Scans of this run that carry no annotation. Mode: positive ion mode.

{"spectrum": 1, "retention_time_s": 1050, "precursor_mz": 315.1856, "msms": {"109.1017": 999,"67.0548": 135,"207.1010": 111,"81.0694": 72,"189.1165": 57,"231.1054": 54,"110.1031": 54,"189.0938": 49,"199.1435": 45,"208.1008": 40,"175.1066": 37,"161.0947": 37,"300.0615": 37,"232.1165": 31,"287.0453": 30,"133.0778": 29,"135.1132": 28}}

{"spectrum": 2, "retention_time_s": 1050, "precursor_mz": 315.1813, "msms": {"109.1022": 999,"67.0534": 197,"207.1022": 140,"110.1039": 99,"81.0690": 69,"189.0912": 60,"203.0932": 39,"143.0886": 37,"231.1098": 36,"159.1232": 32,"297.1788": 32,"71.0641": 30,"201.1270": 29,"207.1849": 28}}

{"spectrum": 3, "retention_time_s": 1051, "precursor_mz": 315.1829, "msms": {"109.1009": 999,"67.0548": 211,"207.1021": 162,"81.0703": 149,"189.0913": 80,"110.1026": 61,"159.0834": 50,"229.1297": 43,"145.0979": 41,"91.0654": 40,"217.1399": 39,"69.0727": 38,"158.1215": 38,"231.1032": 38,"181.1151": 34,"295.1628": 32,"93.0688": 31,"135.1355": 31,"151.0723": 31,"245.1282": 31,"281.2206": 30}}

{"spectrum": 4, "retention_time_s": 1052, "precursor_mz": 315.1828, "msms": {"109.1009": 999,"207.1007": 118,"67.0533": 110,"81.0708": 82,"110.1044": 74,"189.0967": 52,"231.0999": 48,"161.0983": 44,"245.1195": 31,"143.0893": 30,"185.0893": 28,"79.0545": 25,"69.0698": 24,"208.1077": 23,"173.0919": 22,"219.0946": 21}}

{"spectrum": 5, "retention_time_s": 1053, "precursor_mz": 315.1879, "msms": {"109.1014": 999,"67.0554": 174,"207.1018": 113,"110.1071": 83,"231.1018": 77,"189.0945": 71,"131.0861": 45,"81.0711": 39,"95.0879": 33,"129.0646": 33,"297.1926": 29,"205.0845": 28,"187.0809": 25,"245.1048": 24,"105.0715": 23,"137.0616": 22,"215.1735": 22,"229.1265": 22}}

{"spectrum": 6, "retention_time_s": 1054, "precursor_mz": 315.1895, "msms": {"109.1014": 999,"67.0531": 193,"207.1014": 185,"189.0911": 124,"110.1071": 73,"231.1040": 69,"81.0709": 65,"315.1909": 59,"245.1249": 38,"161.0930": 32,"91.0521": 31,"171.0848": 30,"208.1252": 28,"79.0574": 25,"203.0912": 22,"143.1169": 22,"246.1482": 22,"230.1152": 21,"269.2125": 21,"287.2014": 21,"68.0590": 20}}

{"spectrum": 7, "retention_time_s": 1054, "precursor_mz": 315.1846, "msms": {"109.1021": 999,"67.0541": 196,"207.1021": 169,"110.1058": 104,"81.0697": 100,"245.1181": 98,"231.1030": 67,"259.1289": 55,"189.0911": 41,"95.0816": 38,"219.0974": 29,"159.1001": 26,"161.1048": 26,"187.0840": 25,"246.1256": 25,"192.0840": 23,"68.0609": 22,"203.1420": 22,"232.1019": 20}}

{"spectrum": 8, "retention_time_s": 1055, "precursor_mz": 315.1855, "msms": {"109.1014": 999,"207.1024": 171,"67.0540": 126,"245.1149": 77,"110.1056": 76,"189.0896": 64,"81.0714": 55,"231.1011": 45,"161.0954": 35,"177.0967": 30,"260.1459": 28,"159.0841": 26,"259.1606": 26,"297.2119": 25,"91.0566": 25,"71.0467": 24,"233.1117": 24,"203.1036": 22,"232.1266": 22}}

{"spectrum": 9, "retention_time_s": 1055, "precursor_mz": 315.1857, "msms": {"109.1015": 999,"67.0542": 218,"207.1038": 210,"245.1182": 112,"110.1065": 98,"189.0984": 79,"81.0706": 72,"231.1046": 67,"246.1142": 48,"143.0899": 33,"69.0695": 31,"205.0870": 28,"232.1091": 27,"208.1026": 26,"187.0780": 24,"220.1126": 24,"229.1269": 23,"95.0875": 23,"133.1013": 23,"83.0850": 22,"175.1036": 21}}

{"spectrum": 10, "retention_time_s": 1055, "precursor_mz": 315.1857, "msms": {"109.1015": 999,"207.1031": 228,"67.0537": 210,"245.1202": 142,"231.1049": 81,"110.1062": 81,"189.0908": 59,"81.0695": 57,"69.0697": 43,"208.1051": 37,"161.0979": 35,"232.1063": 34,"259.1303": 34,"229.1224": 33,"187.0767": 31,"159.0786": 31,"231.1485": 30,"246.1173": 30,"91.0505": 29,"227.1293": 25,"95.0833": 23,"121.0658": 22}}

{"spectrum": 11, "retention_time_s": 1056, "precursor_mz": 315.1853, "msms": {"109.1018": 999,"207.1022": 250,"67.0551": 174,"245.1165": 125,"231.1024": 89,"81.0702": 85,"110.1047": 76,"189.0928": 67,"69.0691": 53,"259.1352": 43,"232.1056": 39,"187.0792": 38,"161.0951": 34,"190.0986": 30,"83.0835": 27,"205.0852": 25,"208.1143": 25,"219.0965": 25,"107.0846": 22,"246.1167": 22,"230.0939": 21,"187.1148": 21}}

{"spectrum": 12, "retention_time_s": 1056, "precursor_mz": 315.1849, "msms": {"109.1016": 999,"207.1023": 205,"245.1174": 168,"67.0563": 166,"231.1064": 108,"81.0717": 91,"110.1037": 81,"189.0931": 72,"69.0729": 50,"208.1120": 49,"259.1394": 36,"246.1228": 29,"233.1183": 28,"143.0904": 28,"161.1004": 28,"232.1019": 25,"95.0865": 23,"187.0742": 22,"219.1192": 21}}

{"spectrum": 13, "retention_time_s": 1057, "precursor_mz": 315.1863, "msms": {"109.1020": 999,"207.1050": 230,"67.0552": 167,"110.1048": 128,"245.1197": 118,"189.0890": 87,"161.0963": 71,"231.1038": 58,"259.1304": 55,"69.0692": 45,"81.0692": 41,"143.0859": 31,"232.1121": 30,"233.1082": 29,"83.0870": 28,"95.0848": 27,"215.1040": 26,"159.0848": 22,"193.0835": 22,"208.1090": 21,"246.1316": 20}}

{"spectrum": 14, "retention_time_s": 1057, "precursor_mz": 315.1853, "msms": {"109.1016": 999,"207.1024": 243,"67.0543": 202,"231.0986": 86,"245.1191": 86,"189.0900": 82,"81.0698": 56,"110.1044": 47,"161.0952": 41,"232.1055": 37,"259.1294": 31,"171.0784": 25,"83.0863": 24,"233.1135": 24,"219.0980": 24,"159.0810": 22,"131.0858": 22,"65.0374": 21,"205.0827": 20}}

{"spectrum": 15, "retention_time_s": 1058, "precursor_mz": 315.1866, "msms": {"109.1014": 999,"207.1024": 181,"67.0549": 180,"231.1035": 139,"245.1162": 111,"81.0691": 84,"110.1052": 77,"189.0934": 59,"246.1205": 36,"232.1070": 36,"208.1069": 35,"161.0972": 28,"187.0738": 28,"259.1350": 27,"185.0992": 24,"241.1219": 24,"260.1305": 23,"107.0872": 22,"205.0895": 22}}

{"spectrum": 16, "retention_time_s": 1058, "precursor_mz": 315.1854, "msms": {"109.1020": 999,"207.1016": 182,"67.0544": 163,"245.1153": 106,"110.1039": 95,"231.0997": 88,"189.0909": 86,"81.0702": 58,"161.0983": 44,"83.0840": 40,"259.1345": 35,"208.1085": 29,"69.0699": 29,"171.0796": 26,"187.0831": 26,"233.1149": 25,"107.0878": 24,"232.1123": 20}}

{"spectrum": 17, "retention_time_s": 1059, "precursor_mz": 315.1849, "msms": {"109.1017": 999,"67.0548": 162,"207.1025": 134,"245.1175": 85,"81.0704": 68,"110.1049": 65,"189.0904": 63,"231.1018": 59,"69.0706": 33,"161.0982": 28,"259.1317": 28,"232.1063": 23,"246.1197": 21}}

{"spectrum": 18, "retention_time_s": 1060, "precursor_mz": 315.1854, "msms": {"109.1016": 999,"67.0544": 150,"207.1031": 123,"110.1062": 87,"81.0687": 75,"189.0925": 56,"231.1031": 55,"245.1172": 51,"161.0981": 42,"208.1047": 36,"69.0695": 29,"159.0772": 21,"229.1223": 20}}

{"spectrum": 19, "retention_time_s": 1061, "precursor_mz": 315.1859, "msms": {"109.1019": 999,"67.0539": 178,"207.1022": 146,"110.1053": 75,"81.0702": 59,"189.0924": 50,"231.1014": 46,"245.1191": 31,"161.0960": 28,"69.0697": 21,"208.1026": 20}}

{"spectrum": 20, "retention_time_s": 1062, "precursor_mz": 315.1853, "msms": {"109.1013": 999,"67.0540": 148,"207.1024": 135,"110.1052": 91,"81.0698": 70,"231.1026": 48,"189.0923": 41,"245.1185": 22}}

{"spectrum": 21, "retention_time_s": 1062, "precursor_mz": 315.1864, "msms": {"109.1015": 999,"67.0541": 159,"207.1017": 133,"110.1052": 74,"81.0702": 66,"189.0906": 51,"231.1006": 41}}

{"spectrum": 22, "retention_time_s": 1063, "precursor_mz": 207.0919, "msms": {"189.0912": 999,"161.0964": 949,"174.0672": 844,"143.0856": 788,"105.0704": 385,"128.0610": 335,"160.0504": 242,"178.0628": 209,"190.0930": 160,"133.1052": 145,"162.1004": 130,"83.0137": 126,"146.0748": 107,"175.0765": 96,"117.0730": 94,"137.0593": 94,"91.0517": 93,"119.0865": 92,"171.0858": 87,"144.0894": 86,"132.0589": 75,"144.1157": 73}}

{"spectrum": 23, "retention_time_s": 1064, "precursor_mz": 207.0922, "msms": {"189.0927": 999,"174.0696": 900,"143.0871": 699,"161.0951": 626,"133.1011": 314,"128.0621": 226,"105.0716": 214,"160.0546": 173,"190.0925": 158,"161.0586": 140,"178.0615": 123,"147.0821": 117,"192.0793": 112,"171.0825": 104,"131.0512": 99,"144.0936": 92,"146.0751": 92,"119.0866": 86,"69.0346": 82,"175.0736": 82,"177.0537": 80,"117.0686": 77}}

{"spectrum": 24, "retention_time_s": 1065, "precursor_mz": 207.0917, "msms": {"161.0962": 999,"174.0687": 967,"189.0914": 960,"143.0851": 821,"105.0714": 390,"128.0631": 348,"133.1014": 344,"178.0648": 217,"171.0800": 207,"190.0956": 191,"91.0539": 169,"83.0135": 168,"131.0492": 133,"162.1022": 130,"161.0601": 127,"146.0746": 119,"160.0547": 119,"175.0774": 108,"119.0837": 106,"132.0571": 105,"69.0337": 103,"119.0486": 101}}

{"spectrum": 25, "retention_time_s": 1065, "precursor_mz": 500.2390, "msms": {"109.1019": 999,"110.1030": 77,"458.2065": 53,"67.0537": 48,"471.1212": 48,"262.1612": 47,"315.2057": 46,"276.0865": 45,"423.0422": 45}}

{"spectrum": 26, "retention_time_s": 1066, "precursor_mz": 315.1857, "msms": {"109.1017": 999,"67.0544": 148,"207.1019": 132,"110.1050": 76,"81.0695": 68,"189.0923": 54,"231.1010": 44,"161.0961": 24}}

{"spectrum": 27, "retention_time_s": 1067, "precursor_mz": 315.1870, "msms": {"109.1016": 999,"67.0542": 147,"207.1025": 129,"110.1051": 80,"81.0699": 65,"189.0914": 48,"231.1024": 44}}

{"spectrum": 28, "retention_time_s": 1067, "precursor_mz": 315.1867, "msms": {"109.1016": 999,"67.0543": 163,"207.1028": 136,"110.1048": 94,"81.0699": 65,"189.0923": 57,"231.1019": 41,"161.0974": 20}}

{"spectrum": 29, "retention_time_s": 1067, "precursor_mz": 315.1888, "msms": {"109.1017": 999,"67.0545": 156,"207.1023": 141,"110.1049": 81,"81.0699": 67,"189.0920": 58,"231.1019": 44,"161.0957": 20}}

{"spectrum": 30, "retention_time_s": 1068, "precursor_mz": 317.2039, "msms": {"109.1020": 999,"110.1053": 164,"67.0548": 162,"207.1021": 115,"81.0697": 62,"231.1018": 41,"189.0921": 41,"208.1036": 30,"315.1942": 29,"68.0582": 25,"190.0915": 20}}

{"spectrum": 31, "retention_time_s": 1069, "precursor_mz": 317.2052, "msms": {"109.1015": 999,"110.1047": 205,"67.0549": 133,"207.1026": 119,"189.0922": 56,"231.1037": 52,"81.0699": 50,"208.1065": 38,"161.0960": 25,"68.0569": 23,"69.0708": 21}}

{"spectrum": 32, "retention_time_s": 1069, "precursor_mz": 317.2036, "msms": {"109.1021": 999,"110.1046": 186,"67.0544": 177,"207.1026": 167,"231.1006": 72,"189.0920": 66,"208.1071": 60,"81.0704": 57,"317.2073": 35,"69.0684": 26,"161.0980": 26,"315.1958": 24,"190.0959": 24,"232.1062": 22}}

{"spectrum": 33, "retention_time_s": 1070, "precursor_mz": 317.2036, "msms": {"109.1016": 999,"67.0541": 198,"207.1021": 193,"110.1051": 181,"81.0698": 88,"189.0936": 74,"231.1029": 66,"161.0958": 47,"208.1055": 38,"232.1071": 33,"69.0686": 30,"190.0937": 30,"315.1964": 28,"143.0839": 23,"68.0563": 20}}

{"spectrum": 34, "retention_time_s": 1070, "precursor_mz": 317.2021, "msms": {"109.1017": 999,"110.1051": 197,"207.1033": 163,"67.0541": 150,"189.0919": 78,"231.1019": 60,"81.0700": 53,"208.1043": 40,"232.1072": 35,"68.0565": 26,"315.1971": 26,"161.0978": 23,"245.1241": 23,"190.0920": 21,"173.0964": 21}}

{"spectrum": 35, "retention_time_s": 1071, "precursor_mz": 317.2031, "msms": {"109.1022": 999,"110.1055": 183,"207.1019": 155,"67.0542": 142,"231.1041": 70,"81.0700": 69,"189.0911": 66,"208.1078": 58,"232.1090": 35,"161.0977": 35,"315.1959": 28,"167.0711": 27,"107.0845": 26,"69.0675": 25,"229.1210": 23}}

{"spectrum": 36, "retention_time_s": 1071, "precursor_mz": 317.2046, "msms": {"109.1017": 999,"110.1050": 173,"207.1033": 170,"67.0544": 141,"189.0922": 82,"231.1008": 81,"208.1044": 58,"81.0710": 46,"161.0995": 40,"232.1050": 34,"69.0705": 30,"245.1225": 28,"82.0708": 24,"315.1973": 23,"191.1042": 22,"95.0838": 21,"167.0727": 21}}

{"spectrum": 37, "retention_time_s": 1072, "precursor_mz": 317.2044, "msms": {"109.1015": 999,"207.1018": 208,"67.0542": 163,"110.1045": 155,"189.0930": 100,"81.0694": 78,"231.1014": 64,"315.1994": 44,"161.0950": 42,"232.1071": 38,"208.1024": 32,"245.1194": 32,"69.0694": 29,"143.0850": 29,"68.0567": 21,"190.0981": 21,"95.0854": 20}}

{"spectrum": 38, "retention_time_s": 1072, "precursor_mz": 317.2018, "msms": {"109.1019": 999,"207.1024": 209,"110.1054": 203,"67.0544": 184,"189.0914": 72,"231.1036": 62,"208.1057": 61,"81.0694": 60,"232.1059": 35,"191.1030": 33,"167.0724": 30,"245.1142": 29,"68.0578": 26,"190.0943": 24,"161.0966": 23,"143.0837": 22,"315.1932": 22,"69.0684": 21}}

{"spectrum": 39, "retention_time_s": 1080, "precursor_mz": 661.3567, "msms": {"315.1976": 999,"316.1993": 250,"313.1841": 232,"643.3538": 205,"644.3741": 156,"297.1830": 148,"331.1965": 135,"109.1033": 119,"223.0999": 113,"332.1928": 107,"314.1841": 95,"333.1975": 78,"245.1096": 57,"625.3196": 55,"317.2216": 53,"331.2736": 53,"189.0774": 51}}

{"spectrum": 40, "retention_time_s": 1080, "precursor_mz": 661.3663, "msms": {"315.1954": 999,"316.1994": 396,"313.1795": 263,"643.3737": 246,"644.3726": 182,"332.1922": 131,"314.1870": 120,"643.4576": 96,"644.4710": 94,"109.1030": 90,"317.2019": 89,"331.1961": 87,"645.3981": 72,"245.1313": 65,"333.2012": 64,"315.3755": 58,"645.4762": 58,"224.0946": 57,"230.0929": 55,"231.1037": 55,"331.2499": 54}}

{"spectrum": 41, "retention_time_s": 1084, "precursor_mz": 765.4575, "msms": {"301.2176": 999,"302.2293": 120,"255.2123": 108,"283.2071": 90,"119.0917": 79,"163.1491": 75,"109.0988": 59,"149.1372": 58,"431.1654": 58,"213.1567": 53,"448.3428": 47}}

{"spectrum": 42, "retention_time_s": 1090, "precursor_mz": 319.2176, "msms": {"187.1479": 999,"227.1801": 502,"201.1675": 377,"301.2176": 356,"159.1181": 270,"107.0842": 243,"145.1045": 229,"105.0689": 209,"119.0851": 184,"131.0871": 178,"185.1341": 176,"81.0683": 173,"95.0857": 158,"147.1175": 148,"188.1477": 143,"171.1168": 137,"199.1442": 112,"132.0901": 95,"255.2087": 93,"133.0999": 91,"202.1699": 91,"245.1490": 86}}

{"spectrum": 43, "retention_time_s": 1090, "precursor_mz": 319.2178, "msms": {"187.1487": 999,"301.2191": 729,"227.1787": 456,"201.1643": 450,"145.1015": 278,"131.0864": 234,"95.0867": 228,"109.1005": 202,"199.1490": 194,"105.0734": 191,"107.0875": 177,"81.0714": 171,"159.1165": 170,"188.1524": 169,"255.2130": 148,"302.2209": 142,"171.1216": 140,"185.1339": 128,"213.1646": 127,"283.2049": 121,"161.1334": 114,"93.0686": 102}}

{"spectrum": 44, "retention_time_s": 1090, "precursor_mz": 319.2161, "msms": {"187.1483": 999,"301.2156": 731,"201.1640": 638,"159.1186": 411,"227.1808": 405,"145.1017": 294,"213.1699": 277,"81.0691": 274,"199.1519": 247,"131.0880": 241,"95.0869": 239,"188.1541": 237,"302.2200": 210,"107.0863": 190,"255.2100": 179,"185.1331": 170,"147.1160": 161,"133.1041": 138,"245.1957": 129,"109.1014": 126,"119.0837": 124,"173.1281": 123}}

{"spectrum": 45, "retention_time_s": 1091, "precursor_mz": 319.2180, "msms": {"187.1515": 999,"301.2187": 778,"201.1652": 497,"227.1795": 457,"159.1165": 363,"145.1033": 325,"213.1608": 325,"93.0707": 237,"199.1451": 237,"302.2189": 223,"188.1566": 216,"131.0859": 200,"81.0700": 199,"107.0852": 181,"185.1351": 165,"105.0719": 160,"171.1176": 152,"255.2113": 133,"109.1027": 126,"95.0854": 123,"245.1898": 121,"203.1760": 120}}

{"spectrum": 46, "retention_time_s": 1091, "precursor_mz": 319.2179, "msms": {"187.1490": 999,"301.2187": 749,"201.1647": 506,"145.1017": 429,"227.1788": 407,"81.0716": 291,"159.1176": 258,"131.0866": 242,"105.0706": 241,"188.1526": 229,"107.0862": 224,"173.1354": 217,"199.1471": 197,"185.1333": 191,"93.0715": 187,"213.1647": 187,"245.1822": 165,"302.2198": 162,"109.1010": 152,"147.1154": 144,"119.0895": 135,"202.1682": 130}}

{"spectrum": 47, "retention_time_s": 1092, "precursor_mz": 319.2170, "msms": {"187.1495": 999,"301.2151": 627,"201.1656": 443,"227.1815": 380,"145.1017": 334,"159.1168": 248,"131.0861": 245,"199.1486": 234,"188.1552": 234,"95.0873": 207,"213.1694": 187,"147.1184": 182,"105.0689": 176,"185.1355": 170,"107.0870": 160,"93.0704": 141,"161.1340": 137,"81.0700": 120,"245.1922": 119,"109.1025": 117,"255.2068": 115,"302.2229": 106}}

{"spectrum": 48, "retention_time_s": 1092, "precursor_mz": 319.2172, "msms": {"187.1483": 999,"301.2145": 738,"201.1643": 599,"227.1834": 400,"145.1020": 356,"147.1184": 245,"131.0874": 234,"159.1177": 230,"199.1516": 228,"81.0719": 222,"95.0867": 219,"93.0704": 199,"245.1942": 193,"107.0847": 190,"188.1517": 164,"105.0703": 161,"202.1698": 156,"302.2198": 155,"213.1628": 149,"283.2074": 139,"255.2097": 138,"209.1317": 128}}

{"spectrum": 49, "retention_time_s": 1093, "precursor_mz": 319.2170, "msms": {"187.1472": 999,"301.2149": 642,"201.1651": 510,"227.1803": 392,"95.0848": 311,"145.1037": 261,"105.0718": 217,"199.1478": 210,"81.0682": 204,"159.1183": 189,"213.1683": 189,"93.0718": 174,"188.1520": 166,"107.0857": 165,"202.1651": 162,"302.2187": 156,"149.1352": 148,"109.1031": 145,"185.1324": 142,"131.0873": 129,"147.1187": 125,"203.1793": 120}}

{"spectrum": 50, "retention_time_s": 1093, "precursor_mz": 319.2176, "msms": {"187.1494": 999,"301.2171": 774,"201.1637": 562,"227.1794": 516,"131.0877": 434,"159.1189": 350,"145.1010": 340,"213.1629": 261,"107.0865": 246,"81.0697": 233,"95.0839": 221,"302.2194": 211,"185.1322": 188,"188.1528": 164,"199.1504": 156,"157.1029": 148,"161.1388": 147,"255.2117": 140,"93.0722": 139,"245.1521": 139,"109.1026": 138,"245.1958": 136}}

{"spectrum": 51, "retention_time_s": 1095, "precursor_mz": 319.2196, "msms": {"187.1478": 999,"301.2167": 832,"201.1628": 528,"95.0854": 401,"227.1782": 388,"145.1033": 358,"159.1179": 349,"131.0877": 262,"93.0704": 236,"302.2274": 224,"107.0855": 210,"188.1506": 196,"213.1624": 178,"81.0713": 175,"105.0705": 175,"109.1014": 170,"203.1747": 156,"199.1505": 154,"147.1184": 144,"185.1351": 142,"133.1021": 137,"255.2131": 119}}

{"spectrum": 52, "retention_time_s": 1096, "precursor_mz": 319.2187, "msms": {"187.1487": 999,"301.2152": 687,"201.1656": 506,"227.1796": 383,"145.1014": 376,"159.1178": 305,"131.0833": 241,"105.0702": 235,"107.0873": 234,"199.1513": 232,"119.0867": 191,"95.0857": 172,"147.1206": 170,"188.1520": 148,"93.0719": 145,"133.1017": 140,"203.1787": 137,"81.0709": 135,"245.1925": 135,"228.1867": 126,"185.1345": 125,"213.1690": 118}}

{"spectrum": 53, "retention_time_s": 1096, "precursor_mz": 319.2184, "msms": {"187.1488": 999,"301.2168": 666,"227.1783": 550,"201.1636": 500,"145.1037": 278,"159.1162": 263,"95.0860": 230,"131.0850": 210,"199.1488": 210,"107.0871": 204,"105.0707": 204,"245.1945": 203,"188.1496": 186,"93.0716": 184,"302.2221": 168,"147.1175": 158,"255.2102": 152,"213.1635": 145,"202.1677": 141,"81.0696": 137,"109.1046": 128,"121.1004": 123}}

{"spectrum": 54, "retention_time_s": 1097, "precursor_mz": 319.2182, "msms": {"187.1496": 999,"301.2177": 820,"201.1640": 481,"159.1176": 447,"145.1024": 416,"227.1830": 391,"199.1477": 280,"131.0859": 277,"81.0701": 263,"107.0859": 249,"161.1327": 231,"213.1631": 227,"147.1187": 197,"302.2264": 196,"95.0879": 195,"185.1341": 187,"283.2086": 185,"93.0701": 172,"228.1783": 172,"188.1536": 155,"121.1023": 152,"109.1040": 149}}

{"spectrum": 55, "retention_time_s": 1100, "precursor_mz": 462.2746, "msms": {"283.2088": 999,"227.1410": 487,"173.0976": 382,"284.2135": 216,"287.1643": 183,"325.2225": 160,"175.1123": 151,"217.1311": 118,"241.1566": 111,"269.1565": 98,"199.1200": 95,"174.0983": 68,"109.1019": 67,"111.1187": 66,"201.1243": 61,"288.1675": 59,"95.0885": 52,"147.0441": 51,"241.1211": 51,"159.0862": 48,"176.1364": 47,"215.1019": 47}}

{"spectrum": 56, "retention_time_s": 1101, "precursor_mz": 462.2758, "msms": {"283.2050": 999,"173.0973": 463,"227.1439": 403,"175.1126": 239,"287.1643": 205,"284.2124": 178,"325.2181": 139,"228.1447": 117,"241.1547": 78,"69.0697": 74,"217.1196": 65,"185.0973": 65,"288.1728": 64,"109.1013": 63,"326.2256": 61,"241.1283": 58,"199.1181": 51,"174.0941": 50,"215.1044": 50,"213.1293": 46,"147.0433": 44,"137.1272": 43}}

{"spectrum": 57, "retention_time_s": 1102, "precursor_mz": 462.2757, "msms": {"283.2071": 999,"227.1446": 468,"173.0981": 357,"287.1647": 221,"284.2117": 198,"175.1139": 175,"325.2197": 174,"228.1432": 108,"217.1243": 100,"69.0698": 77,"185.0979": 70,"111.1182": 67,"288.1788": 59,"147.0440": 51,"326.2188": 50,"109.1035": 49,"285.2116": 49,"199.1157": 44,"95.0891": 41,"241.1580": 41,"161.0985": 39,"213.1248": 38}}

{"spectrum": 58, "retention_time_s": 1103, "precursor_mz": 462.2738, "msms": {"283.2056": 999,"227.1431": 459,"173.0965": 330,"287.1649": 237,"284.2124": 226,"325.2155": 166,"175.1145": 159,"228.1474": 86,"69.0696": 77,"288.1718": 69,"199.1141": 68,"217.1246": 66,"269.1591": 63,"161.0942": 61,"213.1283": 56,"241.1593": 55,"109.1001": 53,"215.1391": 51,"215.1097": 50,"95.0835": 46,"185.1040": 38,"203.1144": 32}}

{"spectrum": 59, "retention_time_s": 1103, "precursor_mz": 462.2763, "msms": {"283.2077": 999,"227.1457": 480,"173.0952": 466,"175.1117": 275,"284.2119": 256,"287.1655": 205,"325.2206": 96,"228.1496": 85,"111.1152": 79,"185.0978": 73,"69.0681": 69,"213.1303": 60,"215.1049": 59,"109.1057": 58,"217.1318": 54,"229.1157": 52,"326.2441": 50,"241.1608": 49,"215.1479": 46,"269.1588": 44,"241.1173": 42,"288.1703": 39}}

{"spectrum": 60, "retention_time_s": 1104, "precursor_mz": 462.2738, "msms": {"283.2061": 999,"227.1460": 401,"173.0987": 388,"284.2080": 293,"287.1666": 261,"175.1138": 188,"325.2173": 152,"228.1517": 96,"217.1248": 90,"109.1035": 71,"213.1292": 55,"161.0990": 50,"111.1179": 48,"269.1558": 47,"69.0714": 46,"174.0995": 45,"326.2206": 45,"241.1272": 43,"229.1239": 35,"241.1672": 35,"176.1239": 33,"187.1155": 32}}

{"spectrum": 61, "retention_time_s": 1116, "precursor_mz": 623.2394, "msms": {"623.2460": 999,"605.2490": 458,"606.2467": 202,"605.3502": 139,"545.2273": 101,"546.2348": 63,"573.2167": 58,"574.2276": 57,"561.2306": 53}}

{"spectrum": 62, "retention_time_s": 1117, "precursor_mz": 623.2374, "msms": {"605.2459": 999,"545.2186": 318,"606.2385": 246,"573.2129": 123,"211.1648": 115,"546.2127": 106,"529.2940": 94}}

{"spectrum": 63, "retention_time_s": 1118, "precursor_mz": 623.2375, "msms": {"605.2435": 999,"606.2474": 511,"545.2883": 223,"607.2438": 191,"545.2280": 163,"535.2132": 140,"608.2577": 135,"479.9980": 129,"529.2601": 116,"546.3474": 105}}

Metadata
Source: Eremophila glabra
Instrument: micrOTOF-Q II
Setting: eremean
Material: leaf extract
Phylogenetic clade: h14
Title: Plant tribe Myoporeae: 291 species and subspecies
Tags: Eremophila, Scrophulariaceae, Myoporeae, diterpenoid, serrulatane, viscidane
